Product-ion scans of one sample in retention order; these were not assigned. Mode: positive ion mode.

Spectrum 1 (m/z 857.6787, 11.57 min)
m/e       Abundance
855.678   100
854.703   20
854.625   16
853.713   11
789.631   11
787.645   11
602.437   14
601.463   20
574.426   12
573.438   13
571.384   12
545.410   13
335.223   15
321.235   16
321.198   13
319.225   11
297.173   17
280.157   12
279.166   19
267.126   13
265.133   12
226.950   27

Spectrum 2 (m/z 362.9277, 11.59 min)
m/e       Abundance
361.212   6
361.143   22
226.949   24
162.059   9
158.964   100

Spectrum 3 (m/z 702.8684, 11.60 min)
m/e       Abundance
430.926   4
362.928   15
294.932   6
259.089   3
227.955   6
226.952   100
226.913   9
226.887   3
184.081   3
158.966   16

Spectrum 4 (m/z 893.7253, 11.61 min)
m/e       Abundance
893.723   100
891.694   12
891.635   12
890.730   26
889.720   22
825.579   9
757.624   9
639.503   12
614.490   11
611.437   11
597.483   12
587.412   8
577.514   9
375.250   8
362.923   13
321.199   9
319.223   14
292.187   9
291.192   17
291.166   13
226.947   16
216.925   9

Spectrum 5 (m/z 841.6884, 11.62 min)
m/e       Abundance
841.697   100
839.673   58
838.594   7
837.676   8
613.485   7
611.453   10
587.472   6
587.435   6
586.479   6
586.435   8
585.448   13
572.468   6
559.424   9
558.419   6
362.927   10
319.218   11
294.941   9
293.209   16
291.193   13
265.172   8
226.954   33
158.965   13

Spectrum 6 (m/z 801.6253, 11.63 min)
m/e       Abundance
801.618   100
799.669   20
799.610   18
799.530   6
798.639   6
797.642   8
731.611   10
673.485   6
599.488   7
577.541   6
547.397   9
546.376   9
545.370   10
520.378   11
520.338   8
519.350   25
491.252   6
226.952   23
226.114   11
225.111   46
203.130   6
158.962   13

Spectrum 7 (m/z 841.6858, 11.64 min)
m/e       Abundance
841.687   100
839.674   49
838.657   7
837.666   9
775.607   8
769.638   6
613.452   7
588.463   6
587.436   6
586.450   12
585.452   21
559.409   6
430.920   6
362.928   13
321.240   7
320.230   6
319.213   10
293.204   11
291.191   13
265.171   10
226.949   66
158.965   13

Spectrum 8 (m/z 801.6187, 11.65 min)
m/e       Abundance
801.625   100
799.606   25
799.478   9
797.580   9
577.526   9
573.425   8
546.368   10
545.424   6
545.386   16
523.393   6
521.381   8
520.368   9
519.369   11
497.390   8
497.355   10
226.952   25
226.865   6
225.110   52
225.072   7
211.072   6
158.958   7
158.096   5

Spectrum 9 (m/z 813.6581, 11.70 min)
m/e       Abundance
813.659   100
811.650   48
811.598   23
810.615   7
673.588   7
583.424   8
555.402   8
531.368   6
293.210   17
291.183   8
270.976   9
265.186   12
265.153   10
263.161   6
261.141   9
200.957   14
200.925   7
184.065   11
158.963   8
153.132   7
149.121   7
135.001   7

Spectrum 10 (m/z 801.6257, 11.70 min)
m/e       Abundance
801.626   100
799.645   18
799.597   8
799.411   5
797.600   9
731.613   5
547.404   10
545.360   6
520.352   8
519.354   7
518.367   6
517.365   6
517.329   5
401.256   6
293.169   6
226.953   34
225.108   22
158.969   7

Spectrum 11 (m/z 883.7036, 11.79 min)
m/e       Abundance
883.701   100
881.678   34
881.551   6
880.609   5
815.654   8
815.570   5
814.649   7
813.673   7
656.515   8
629.482   15
627.478   14
601.463   7
549.479   6
389.255   6
336.890   7
335.219   27
333.172   7
319.210   9
293.191   6
270.979   11
226.948   10
135.004   9

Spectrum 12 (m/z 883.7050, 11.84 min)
m/e       Abundance
883.707   100
881.693   33
815.615   7
814.678   7
814.642   5
813.635   6
813.547   5
643.467   7
629.467   8
628.497   5
615.503   5
613.471   6
601.473   6
349.239   5
335.220   16
321.234   10
320.227   5
319.219   7
309.154   5
270.972   9
226.950   5
158.967   11

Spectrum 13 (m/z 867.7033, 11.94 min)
m/e       Abundance
867.710   100
865.682   21
864.667   17
863.654   8
802.661   6
641.509   7
641.472   6
615.494   9
615.455   6
613.479   11
611.474   10
611.434   12
587.462   7
586.463   6
585.444   10
347.265   7
319.223   22
319.190   6
317.203   13
291.203   10
263.160   6
226.952   13

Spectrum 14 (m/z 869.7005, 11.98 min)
m/e       Abundance
869.708   100
867.709   97
867.529   9
866.683   9
801.654   7
643.499   8
641.486   7
617.439   7
615.488   9
613.464   7
611.460   11
587.463   8
585.441   13
349.242   16
321.238   8
319.217   7
293.192   12
291.187   13
291.167   12
263.152   6
226.950   17
158.963   8

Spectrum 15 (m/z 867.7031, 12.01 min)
m/e       Abundance
867.703   100
865.711   15
865.653   12
864.659   19
863.664   13
802.580   8
801.652   8
643.488   8
641.466   8
613.466   15
611.459   9
587.466   10
587.425   8
585.440   10
583.437   11
349.228   36
335.222   8
317.205   14
293.210   13
291.184   9
226.955   24
177.170   9

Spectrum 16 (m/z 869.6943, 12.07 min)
m/e       Abundance
869.701   100
867.713   66
865.656   8
802.648   6
799.628   8
641.468   10
629.442   6
615.465   12
614.470   9
613.492   9
611.457   10
587.458   7
585.445   6
362.930   7
349.233   28
347.256   7
319.222   20
317.191   8
293.201   9
291.191   10
226.952   25
158.971   7

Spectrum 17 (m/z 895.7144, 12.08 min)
m/e       Abundance
895.712   100
893.715   76
892.694   11
891.629   8
829.704   9
828.654   8
643.467   7
642.473   6
641.513   6
641.461   7
637.487   8
616.464   6
611.464   7
488.869   6
377.259   9
335.215   7
317.222   10
227.957   7
226.955   34
226.906   8
216.926   15
158.962   6

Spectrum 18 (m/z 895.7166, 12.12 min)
m/e       Abundance
895.703   100
893.716   68
893.594   23
827.654   10
641.477   18
639.498   14
615.468   13
613.454   10
488.884   10
421.906   9
420.882   11
362.919   16
352.895   31
349.237   37
345.225   12
336.921   11
317.204   14
294.940   12
226.953   52
216.923   22
200.951   19
158.966   10

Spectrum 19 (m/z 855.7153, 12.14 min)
m/e       Abundance
855.718   100
853.679   26
601.439   8
583.859   8
577.522   9
573.448   11
551.506   8
524.461   8
447.895   8
432.908   10
379.901   8
362.923   15
319.216   7
311.930   12
310.924   15
293.210   10
291.175   10
244.980   8
243.940   36
226.949   100
200.955   19
158.961   28

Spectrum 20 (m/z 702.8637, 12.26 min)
m/e       Abundance
430.911   5
362.924   11
294.937   3
227.952   3
226.950   100
158.964   23

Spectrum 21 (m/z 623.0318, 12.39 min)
m/e       Abundance
623.032   93
558.021   34
541.012   16
540.966   6
540.008   100
477.988   38
475.992   17
457.975   9
455.991   19
415.973   13
413.972   20
395.977   5
393.971   22
373.963   5
351.965   8
349.970   5
331.950   9
291.937   5
289.943   8
285.951   5
269.938   5
247.938   6

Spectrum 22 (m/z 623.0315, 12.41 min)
m/e       Abundance
623.032   100
558.011   32
541.005   12
540.007   99
477.985   34
476.993   7
475.995   21
457.988   9
455.978   21
415.969   17
413.977   21
393.967   22
352.940   6
351.960   10
349.967   8
333.943   6
331.952   17
309.952   7
290.927   6
289.942   10
269.935   7
247.931   7

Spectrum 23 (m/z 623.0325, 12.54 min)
m/e       Abundance
623.032   91
558.014   33
541.011   15
540.005   100
539.884   5
478.985   5
477.988   39
475.994   23
457.986   5
455.986   22
415.972   19
413.974   13
393.969   27
353.957   5
351.962   9
333.946   5
331.952   16
290.927   5
289.943   10
287.944   6
269.937   7
125.992   7

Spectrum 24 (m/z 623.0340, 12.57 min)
m/e       Abundance
623.033   100
558.016   31
541.005   16
540.004   93
478.990   6
477.989   48
475.994   30
457.984   8
455.988   24
415.970   17
413.976   16
395.959   5
393.970   26
373.969   5
353.955   5
352.948   6
351.964   8
333.953   7
331.951   13
289.947   7
287.945   7
125.991   5

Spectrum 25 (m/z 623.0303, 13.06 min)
m/e       Abundance
623.031   84
558.016   35
541.005   11
540.006   100
478.989   5
477.991   40
475.993   21
457.984   7
455.989   20
415.971   15
413.976   15
395.964   4
393.971   26
391.975   5
373.959   4
353.955   5
351.962   8
333.947   5
331.952   13
329.956   5
311.943   4
289.941   8

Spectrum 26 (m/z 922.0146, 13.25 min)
m/e       Abundance
922.010   100
790.013   4
751.013   4
622.018   4
602.011   5
305.219   7
301.178   4

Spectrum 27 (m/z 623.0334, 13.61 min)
m/e       Abundance
623.032   94
558.014   35
541.009   15
540.006   100
478.992   5
477.987   38
475.996   23
457.977   7
455.986   21
415.971   13
413.976   16
395.965   5
393.970   25
373.965   6
353.953   6
351.962   8
331.954   14
291.935   5
289.945   7
287.944   6
204.974   5
125.993   5

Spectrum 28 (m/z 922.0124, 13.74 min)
m/e       Abundance
922.016   100
790.013   5
735.083   6
441.848   7
302.037   5
300.199   5

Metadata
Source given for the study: animalia
Instrument: maXis
Preparation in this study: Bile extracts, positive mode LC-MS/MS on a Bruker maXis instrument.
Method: positive mode LC-MS/MS, maXis
Material: bile
Project: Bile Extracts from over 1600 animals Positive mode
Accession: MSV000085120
